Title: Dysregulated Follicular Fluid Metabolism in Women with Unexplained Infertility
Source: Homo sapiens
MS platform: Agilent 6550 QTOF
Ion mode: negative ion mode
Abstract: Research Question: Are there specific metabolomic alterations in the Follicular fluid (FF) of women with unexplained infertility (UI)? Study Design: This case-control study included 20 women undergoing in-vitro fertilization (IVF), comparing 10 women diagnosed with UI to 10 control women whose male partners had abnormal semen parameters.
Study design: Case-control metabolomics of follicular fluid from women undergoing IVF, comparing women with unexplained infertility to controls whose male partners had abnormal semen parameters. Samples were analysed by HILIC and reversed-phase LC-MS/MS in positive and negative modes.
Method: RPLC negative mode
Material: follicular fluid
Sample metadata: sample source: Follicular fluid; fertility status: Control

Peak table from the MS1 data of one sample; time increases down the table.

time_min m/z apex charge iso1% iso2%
8.44 331.2213 2.1e3 - - -
8.44 252.9901 1.8e3 - - -
8.44 241.2129 1.7e3 - - -
8.44 300.9932 1.6e3 - - -
8.44 693.0233 1.6e3 - - -
8.44 218.9862 1.6e3 - - -
8.44 993.5866 1.5e3 - - -
8.44 256.9870 1.5e3 - - -
8.44 487.3000 1.4e3 - - -
8.44 308.9876 1.1e3 - - -
8.44 260.9931 1.1e3 - - -
8.44 208.9826 1.0e3 - - -
8.44 188.9950 1.0e3 - - -
8.51 474.9952 2.8e3 - - -
8.51 616.2525 2.5e3 - - -
8.51 586.3099 2.4e3 1 47 -
8.51 353.1971 2.3e3 - - -
8.51 627.0131 2.3e3 - - -
8.51 666.1919 1.8e3 - - -
8.51 691.0241 1.7e3 - - -
8.51 382.9959 1.7e3 - - -
8.51 672.2055 1.6e3 - - -
8.51 664.1938 1.6e3 - - -
8.51 670.2075 1.6e3 - - -
8.51 272.9897 1.3e3 - - -
8.51 186.9950 1.2e3 - - -
8.51 166.9914 1.1e3 - - -
8.51 226.9874 1.0e3 - - -
8.57 441.2955 2.3e3 - - -
8.57 639.0123 2.1e3 - - -
8.57 663.0162 1.9e3 - - -
8.57 140.9934 1.5e3 - - -
8.57 510.2336 1.4e3 - - -
8.57 622.2865 1.4e3 - - -
8.57 650.2172 1.3e3 - - -
8.57 705.0241 1.3e3 - - -
8.57 660.2534 1.1e3 - - -
8.57 220.9995 9.0e2 - - -
8.63 492.3041 2.7e3 - - -
8.73 357.2161 2.1e3 - - -
8.73 484.2891 1.8e3 - - -
8.73 544.2938 1.7e3 - - -
8.73 244.9860 1.2e3 - - -
8.73 741.0266 1.1e3 - - -
8.77 381.2174 1.2e3 - - -
8.77 760.4759 1.1e3 - - -
8.86 595.2846 2.7e3 1 40 -
8.86 333.2170 1.9e3 - - -
8.86 443.3121 1.6e3 - - -
8.86 711.0240 1.4e3 - - -
8.86 763.0159 9.4e2 - - -
8.86 363.2509 8.5e2 - - -
8.90 806.4959 2.5e3 1 50 -
8.90 480.9819 2.3e3 - - -
8.90 312.2517 9.4e2 - - -
8.97 999.6308 1.6e3 - - -
8.97 230.9866 1.5e3 - - -
8.97 471.2258 1.4e3 - - -
8.97 435.2493 1.3e3 - - -
8.97 413.2436 1.2e3 - - -
8.97 242.0770 1.1e3 - - -
8.97 238.9934 8.8e2 - - -
9.03 338.2661 1.8e3 - - -
9.03 931.6095 1.7e3 - - -
9.03 386.2351 1.6e3 - - -
9.03 757.0333 1.3e3 - - -
9.08 409.2334 2.4e3 - - -
9.08 621.2955 2.4e3 - - -
9.08 224.0659 1.9e3 - - -
9.08 470.9910 1.4e3 - - -
9.19 614.3410 2.3e3 1 45 -
9.19 362.2337 1.3e3 - - -
9.19 910.6501 1.3e3 - - -
9.24 592.2538 2.7e3 - - -
9.24 530.9853 2.5e3 - - -
9.24 642.1952 2.0e3 - - -
9.24 597.2988 1.9e3 - - -
9.24 640.1992 1.8e3 - - -
9.24 488.9891 1.5e3 - - -
9.24 957.6248 1.4e3 - - -
9.24 397.2049 1.3e3 - - -
9.24 226.9918 1.3e3 - - -
9.24 650.2234 1.2e3 - - -
9.32 455.3664 2.7e3 - - -
9.32 335.2321 2.6e3 - - -
9.32 679.0157 1.9e3 - - -
9.32 592.2977 1.9e3 - - -
9.32 388.2503 1.9e3 - - -
9.32 693.0147 1.9e3 - - -
9.32 305.2442 1.8e3 - - -
9.32 280.9892 1.8e3 - - -
9.32 648.2098 1.6e3 - - -
9.32 737.0158 1.6e3 - - -
9.32 226.9947 1.5e3 - - -
9.32 727.0206 1.5e3 - - -
9.32 520.9975 1.4e3 - - -
9.32 202.9921 1.1e3 - - -
9.32 457.2354 1.1e3 - - -
9.32 244.9998 1.1e3 - - -
9.37 269.2456 2.8e3 - - -
